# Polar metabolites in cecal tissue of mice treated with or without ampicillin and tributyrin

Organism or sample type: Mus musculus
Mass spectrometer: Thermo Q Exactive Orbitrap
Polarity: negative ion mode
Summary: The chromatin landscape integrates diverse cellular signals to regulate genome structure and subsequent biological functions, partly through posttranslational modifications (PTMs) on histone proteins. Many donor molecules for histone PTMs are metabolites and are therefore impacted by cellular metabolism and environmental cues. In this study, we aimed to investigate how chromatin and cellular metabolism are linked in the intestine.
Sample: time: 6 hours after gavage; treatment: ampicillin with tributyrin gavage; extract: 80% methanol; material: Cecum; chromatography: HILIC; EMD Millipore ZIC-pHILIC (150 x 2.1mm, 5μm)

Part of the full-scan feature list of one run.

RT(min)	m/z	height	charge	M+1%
1.06	61.988	8.0e5	-	-
1.29	61.988	7.2e5	-	-
1.53	106.041	5.3e6	1	6
1.53	107.036	9.5e5	-	-
1.89	751.530	1.2e6	1	61
1.92	865.503	2.0e7	1	56
1.92	817.503	9.6e6	1	51
1.92	819.518	9.0e6	1	47
1.92	473.282	5.0e6	1	29
1.92	699.498	2.6e6	1	53
1.92	841.503	2.6e6	1	49
1.92	793.502	2.0e6	1	51
1.92	701.513	2.0e6	1	41
1.92	479.320	1.8e6	1	31
1.92	843.518	1.8e6	1	48
1.92	723.498	1.6e6	1	47
1.92	727.529	1.5e6	1	56
1.92	795.516	1.2e6	-	-
1.92	725.513	1.1e6	1	48
1.92	653.302	9.7e5	1	43
1.92	489.278	9.3e5	1	35
1.92	815.488	9.2e5	1	59
1.92	839.487	8.6e5	1	61
1.92	491.320	6.6e5	1	33
1.92	778.540	6.2e5	1	27
1.92	750.511	6.1e5	-	-
1.92	776.523	5.1e5	1	37
1.94	298.943	1.4e6	1	4
1.95	465.304	1.1e8	1	30
1.95	463.289	4.1e6	1	30
1.95	477.304	2.5e6	1	29
1.95	791.488	1.2e6	1	35
1.95	493.336	6.8e5	1	31
1.98	507.315	7.6e5	1	28
1.98	509.330	7.4e5	1	30
2.03	279.164	8.3e5	1	14
2.07	681.297	1.6e7	1	38
2.07	637.361	1.6e6	1	41
2.07	623.345	1.4e6	1	37
2.07	651.376	1.2e6	1	46
2.07	665.392	6.8e5	-	-
2.07	689.537	6.1e5	1	48
2.07	609.329	6.1e5	-	-
2.07	665.356	5.3e5	-	-
2.09	265.148	2.1e7	1	13
2.09	293.179	9.4e5	-	-
2.09	279.127	5.7e5	-	-
2.09	309.174	4.9e5	1	15
2.10	697.293	5.9e6	1	40
2.10	655.422	2.0e6	1	43
2.10	481.300	9.9e5	1	38
2.10	640.400	5.0e5	1	35
2.12	311.169	5.0e7	1	19
2.12	325.184	3.9e7	1	19
2.12	297.153	3.0e7	1	17
2.12	339.200	1.4e7	1	21
2.12	307.159	1.7e6	1	13
2.12	283.137	1.6e6	1	14
2.12	293.143	1.2e6	1	13
2.12	275.169	9.6e5	-	-
2.12	323.169	8.3e5	1	22
2.12	183.012	6.2e5	-	-
2.13	686.421	1.8e6	1	49
2.13	700.437	1.6e6	1	43
2.13	672.405	8.9e5	1	52
2.13	490.357	8.2e5	1	33
2.13	714.454	5.6e5	1	61
2.13	840.557	5.1e5	1	52
2.13	462.327	5.0e5	-	-
2.15	106.041	2.9e7	-	-
2.15	107.036	7.7e6	-	-
2.15	327.233	5.1e6	1	19
2.15	83.025	4.3e6	-	-
2.15	145.052	2.7e6	-	-
2.15	109.041	2.5e6	-	-
2.15	269.122	1.4e6	1	14
2.15	82.041	1.4e6	-	-
2.15	72.985	1.0e6	-	-
2.15	329.249	9.6e5	1	29
2.15	134.036	7.1e5	-	-
2.15	311.296	6.8e5	1	25
2.15	362.237	6.8e5	1	24
2.15	255.106	6.3e5	-	-
2.15	388.253	5.9e5	1	26
2.15	386.237	5.4e5	-	-
2.15	281.143	5.1e5	-	-
2.15	65.998	4.9e5	-	-
2.16	747.518	4.4e7	-	-
2.16	745.503	6.5e6	-	-
2.16	641.573	6.3e6	1	43
2.16	771.517	4.6e6	-	-
2.16	687.579	4.5e6	1	47
2.16	605.406	4.1e6	1	39
2.16	769.503	2.6e6	-	-
2.16	715.610	2.3e6	1	48
2.16	797.534	1.3e6	-	-
2.16	761.533	1.2e6	-	-
2.16	639.558	1.1e6	1	48
2.16	447.333	9.4e5	1	23
2.16	556.268	9.3e5	1	36
2.16	658.516	9.0e5	1	38
2.16	534.284	8.6e5	-	-
2.16	601.412	8.1e5	1	43
2.16	796.521	6.2e5	-	-
2.16	767.488	5.7e5	1	37
2.16	743.482	5.5e5	-	-
2.16	655.149	4.8e5	-	-
2.18	283.264	7.2e7	1	19
2.18	375.275	5.9e7	1	22
2.18	403.306	3.3e7	1	24
2.18	281.249	7.4e6	1	19
2.18	279.233	6.7e6	1	21
2.18	303.233	5.9e6	1	20
2.18	420.250	2.4e6	1	24
2.18	374.245	2.4e6	-	-
2.18	301.217	1.1e6	1	15
2.18	393.278	1.1e6	1	23
2.18	329.270	1.1e6	1	18
2.18	116.929	1.0e6	-	-
2.18	271.228	9.0e5	1	23
2.18	305.249	8.9e5	1	30
2.18	365.247	8.0e5	1	21
2.18	613.542	1.3e7	1	43
2.18	459.203	6.6e6	1	28
2.18	695.565	6.0e6	1	41
2.18	667.533	4.3e6	1	42
2.18	659.547	3.4e6	1	42
2.18	723.595	2.7e6	1	43
2.18	611.526	1.8e6	1	40
2.18	449.312	1.5e6	1	31
2.18	694.568	1.4e6	-	-
2.18	870.588	1.3e6	1	40
2.18	666.536	1.2e6	-	-
2.18	798.543	1.1e6	1	72
2.18	609.510	1.0e6	1	44
2.18	847.591	9.4e5	1	42
2.18	542.289	8.3e5	1	27
2.18	637.543	6.9e5	1	49
2.18	492.310	6.8e5	1	27
2.18	477.343	6.7e5	1	30
2.18	770.566	6.4e5	1	48
2.18	719.488	6.4e5	-	-
2.18	556.304	6.2e5	-	-
2.18	801.560	6.1e5	-	-
2.18	559.473	5.8e5	1	34
2.21	255.233	1.1e8	1	17
2.21	239.060	1.7e6	-	-
2.21	61.988	1.5e6	-	-
2.21	297.243	1.2e6	1	24
2.21	236.096	8.3e5	-	-
2.21	277.217	7.1e5	1	17
2.21	269.249	5.9e5	-	-
2.21	237.124	5.6e5	-	-
2.21	299.259	5.1e5	-	-
2.21	390.286	5.1e5	1	23
2.21	748.528	6.3e7	1	47
2.21	746.513	5.0e7	-	-
2.21	772.529	2.2e7	1	65
2.21	774.543	1.7e7	1	49
2.21	585.510	1.2e7	1	37
2.21	788.523	8.0e6	1	50
2.21	528.273	5.5e6	1	28
2.21	770.512	5.1e6	-	-
2.21	506.289	3.8e6	1	24
2.21	744.499	2.5e6	-	-
2.21	552.274	1.8e6	1	28
2.21	760.528	1.2e6	-	-
2.21	786.509	1.2e6	1	52
2.21	526.258	9.0e5	1	20
2.21	630.486	8.7e5	1	60
2.21	762.540	8.2e5	1	48
2.21	868.571	7.9e5	1	58
2.21	866.555	6.5e5	1	71
2.21	554.292	6.2e5	1	37
2.24	377.281	1.8e6	1	12
2.24	253.217	1.1e6	1	19
2.24	301.238	1.1e6	1	20
2.24	347.244	9.6e5	1	22
2.24	128.010	6.4e5	-	-
2.24	722.513	5.6e7	1	44
2.24	750.544	2.9e7	1	44
2.24	766.539	2.2e7	1	46
2.24	720.498	1.7e7	1	46
2.24	764.524	1.6e7	1	46
2.24	762.508	1.3e7	1	46
2.24	790.539	9.9e6	1	47
2.24	740.524	9.1e6	1	41
2.24	738.508	8.9e6	1	43
2.24	742.540	8.1e6	1	50
2.24	726.545	7.6e6	1	40
2.24	854.592	5.0e6	1	51
2.24	698.514	5.0e6	1	39
2.24	700.529	4.7e6	1	45
2.24	714.509	3.5e6	1	48
2.24	447.134	2.5e6	1	20
2.24	736.493	2.4e6	1	42
2.24	850.561	2.1e6	1	56
2.24	736.528	1.9e6	1	60
2.24	794.570	1.4e6	1	52
2.24	716.524	1.3e6	1	44
